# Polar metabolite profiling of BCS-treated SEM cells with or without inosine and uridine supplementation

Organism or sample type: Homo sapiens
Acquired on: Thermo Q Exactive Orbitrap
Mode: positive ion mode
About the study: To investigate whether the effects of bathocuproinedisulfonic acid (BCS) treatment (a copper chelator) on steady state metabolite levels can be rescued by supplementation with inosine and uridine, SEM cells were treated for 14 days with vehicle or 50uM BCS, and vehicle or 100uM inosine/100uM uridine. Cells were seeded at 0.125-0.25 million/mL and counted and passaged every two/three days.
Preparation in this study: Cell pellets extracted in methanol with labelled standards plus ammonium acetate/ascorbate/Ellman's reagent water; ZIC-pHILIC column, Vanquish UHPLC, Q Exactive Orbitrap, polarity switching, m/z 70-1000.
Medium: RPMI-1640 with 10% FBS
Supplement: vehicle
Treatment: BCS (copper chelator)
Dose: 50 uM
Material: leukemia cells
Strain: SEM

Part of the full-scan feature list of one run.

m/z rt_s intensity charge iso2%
184.009 597 8.2e4 - -
259.044 599 6.7e5 1 -
348.055 599 6.4e5 1 -
340.087 599 5.8e5 - -
393.102 599 5.0e5 1 -
252.993 599 4.8e5 - -
291.082 599 3.7e5 - -
182.045 599 3.3e5 - -
274.055 599 2.1e5 - -
271.044 599 2.0e5 - -
287.039 599 1.9e5 - -
228.050 599 1.5e5 - -
346.124 599 1.3e5 - -
323.060 599 1.0e5 - -
305.050 600 7.0e5 1 -
200.055 600 4.0e5 - -
171.005 600 3.7e5 - -
249.060 600 3.2e5 - -
227.055 600 3.1e5 - -
386.093 600 2.7e5 - -
469.000 600 2.5e5 - -
258.060 600 2.0e5 - -
404.060 600 1.5e5 - -
268.967 600 1.1e5 - -
306.082 600 1.0e5 - -
139.039 600 9.6e4 - -
414.104 600 8.5e4 - -
199.144 600 7.2e4 - -
275.039 601 6.8e5 1 -
446.022 601 2.1e5 - -
167.034 601 1.9e5 - -
452.103 601 1.3e5 - -
361.076 601 1.1e5 - -
233.065 601 9.1e4 - -
147.029 601 8.9e4 - -
231.061 601 8.0e4 - -
447.018 602 7.4e5 1 -
190.035 602 3.4e5 - -
589.044 602 2.5e5 - -
343.106 602 2.1e5 - -
338.071 602 1.9e5 - -
201.039 602 1.9e5 - -
349.087 602 1.4e5 - -
411.113 602 1.3e5 - -
286.055 602 1.3e5 - -
356.082 602 1.2e5 - -
225.039 602 1.1e5 - -
332.061 602 1.1e5 - -
462.978 602 1.0e5 - -
240.050 602 9.3e4 - -
113.023 602 7.8e4 - -
160.097 602 6.9e4 - -
304.066 603 5.9e5 - -
219.050 603 4.9e5 - -
441.066 603 4.3e5 - -
350.071 603 3.7e5 - -
334.076 603 2.3e5 - -
462.992 603 1.8e5 - -
367.098 603 1.7e5 - -
458.022 603 1.6e5 - -
313.066 603 1.1e5 - -
424.108 603 1.0e5 - -
175.043 603 8.8e4 - -
158.045 603 7.4e4 - -
683.069 603 6.8e4 - -
169.013 603 6.5e4 - -
611.025 603 6.2e4 - -
213.039 604 1.7e5 - -
484.129 604 1.7e5 - -
291.032 604 1.1e5 - -
444.080 604 9.6e4 - -
282.081 604 8.9e4 - -
470.114 604 8.8e4 - -
265.055 604 8.4e4 - -
172.116 604 8.3e4 - -
422.035 606 5.7e5 1 -
335.058 606 3.7e5 - -
295.065 606 2.2e5 - -
366.085 606 1.8e5 - -
426.068 606 1.7e5 - -
155.034 606 1.4e5 - -
345.081 606 1.4e5 - -
97.028 606 1.3e5 - -
379.086 606 1.2e5 - -
381.102 606 9.1e4 - -
745.991 606 8.8e4 - -
331.077 606 8.4e4 - -
215.066 606 8.2e4 - -
197.045 606 6.9e4 - -
200.184 606 6.1e4 - -
213.098 607 8.0e5 - -
246.985 607 6.6e5 - -
102.128 607 6.3e5 - -
363.092 607 4.5e5 - -
261.060 607 4.3e5 - -
225.072 607 2.6e5 - -
330.102 607 1.9e5 - -
438.095 607 8.9e4 - -
567.062 607 8.8e4 - -
310.076 607 7.7e4 - -
328.109 607 6.8e4 - -
279.071 608 3.0e5 - -
191.019 608 1.9e5 - -
286.076 608 1.5e5 - -
242.175 608 8.9e4 - -
165.051 609 1.7e5 - -
337.171 609 1.1e5 - -
123.080 609 1.0e5 - -
176.038 609 8.3e4 - -
212.105 609 7.8e4 - -
124.024 609 7.7e4 - -
216.196 609 6.5e4 - -
759.974 610 2.1e5 - -
152.057 610 8.4e4 - -
241.067 610 7.7e4 - -
81.045 610 6.6e4 - -
72.044 610 6.5e4 - -
348.070 611 3.9e5 - -
627.948 611 1.7e5 - -
200.040 611 1.6e5 - -
166.086 611 7.6e4 - -
545.959 611 7.4e4 - -
525.030 611 6.1e4 - -
214.091 613 5.2e5 - -
546.999 613 1.6e5 - -
231.050 613 1.3e5 - -
184.006 613 1.2e5 - -
130.123 613 1.0e5 - -
398.073 613 9.1e4 - -
81.998 613 8.9e4 - -
214.099 613 8.6e4 - -
204.087 613 8.2e4 - -
290.240 613 7.9e4 - -
350.326 613 6.1e4 - -
231.097 614 6.5e5 - -
239.066 614 6.2e5 - -
319.077 614 5.1e5 - -
364.066 614 5.0e5 - -
303.082 614 4.6e5 - -
249.108 614 2.8e5 - -
277.139 614 2.5e5 - -
213.087 614 2.0e5 - -
134.038 614 1.4e5 - -
444.079 614 1.3e5 - -
137.065 614 1.3e5 - -
279.090 614 1.2e5 - -
740.996 614 1.1e5 - -
526.431 614 9.8e4 - -
184.008 614 9.4e4 - -
87.055 614 9.1e4 - -
106.086 614 6.9e4 - -
213.094 614 6.4e4 - -
449.337 614 6.4e4 - -
303.047 615 4.7e5 - -
184.066 615 1.9e5 - -
567.969 615 1.2e5 - -
280.066 615 1.1e5 - -
760.976 615 8.7e4 - -
138.091 615 8.3e4 - -
518.257 615 7.9e4 - -
358.367 615 7.8e4 - -
371.315 615 7.6e4 - -
254.108 615 6.8e4 - -
134.085 616 1.7e5 - -
551.953 616 1.5e5 - -
288.071 616 9.8e4 - -
153.091 616 8.1e4 - -
537.192 616 7.6e4 - -
538.084 616 6.9e4 - -
511.010 616 5.9e4 - -
381.082 617 6.3e5 - -
177.115 617 1.6e5 - -
89.043 617 1.2e5 - -
589.009 617 1.1e5 - -
344.227 617 8.7e4 - -
315.174 617 8.4e4 - -
502.243 617 7.4e4 - -
340.348 617 7.2e4 - -
796.619 617 7.1e4 - -
706.014 618 6.9e5 1 22
727.997 618 1.2e5 - -
514.385 618 9.8e4 - -
134.053 618 9.6e4 - -
267.083 618 8.9e4 - -
154.086 618 7.6e4 - -
506.257 618 7.6e4 - -
343.039 618 7.4e4 - -
177.065 618 7.3e4 - -
438.220 618 6.6e4 - -
477.368 618 6.4e4 - -
305.268 618 5.9e4 - -
175.071 619 1.3e5 - -
419.113 619 9.4e4 - -
681.482 619 8.1e4 - -
399.105 619 7.5e4 - -
251.046 619 6.2e4 - -
203.062 619 6.2e4 - -
312.126 619 6.0e4 - -
142.086 619 6.0e4 - -
215.006 621 4.2e5 - -
